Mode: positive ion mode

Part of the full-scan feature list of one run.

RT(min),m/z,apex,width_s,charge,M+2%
0.73,112.006,3.1e2,5,-,-
0.73,140.963,2.6e2,5,-,-
0.73,112.970,9.7e1,5,-,-
0.73,214.918,8.9e1,3,-,-
0.74,128.020,1.4e2,5,-,-
0.74,414.891,1.1e2,3,-,-
0.76,320.864,1.1e3,2,-,-
0.76,322.866,4.7e2,2,-,-
0.77,526.758,3.0e2,3,-,-
0.77,442.797,2.1e2,3,-,-
0.78,542.732,5.0e2,3,-,-
0.78,458.772,4.3e2,3,-,-
0.78,274.876,3.1e2,3,-,-
0.78,460.771,2.0e2,3,-,-
0.78,190.915,1.2e2,3,-,-
0.79,206.880,1.5e3,3,-,-
0.79,632.652,3.0e2,2,-,-
0.79,716.612,2.6e2,2,-,-
0.79,634.649,2.1e2,2,-,-
0.79,294.846,1.1e2,3,-,-
0.79,290.845,2.5e3,3,-,-
0.79,122.923,1.1e3,3,-,-
0.79,292.848,7.9e2,3,-,-
0.79,208.886,4.7e2,3,-,-
0.79,124.924,2.1e2,3,-,-
0.79,291.855,1.1e2,3,-,-
0.79,374.813,1.0e2,3,-,-
0.80,538.674,1.1e2,3,-,-
0.81,112.896,5.9e2,2,-,-
0.82,204.871,3.3e2,2,-,-
0.83,185.033,3.7e2,4,-,-
0.83,296.067,2.2e2,3,-,-
0.83,171.018,1.4e2,2,-,-
0.83,476.738,1.2e2,2,-,-
0.84,105.113,1.1e2,3,-,-
0.85,186.019,2.9e2,2,-,-
0.85,305.136,1.2e2,3,-,-
0.85,148.056,6.8e2,3,-,-
0.85,258.113,2.4e2,4,-,-
0.85,102.056,1.7e2,3,-,-
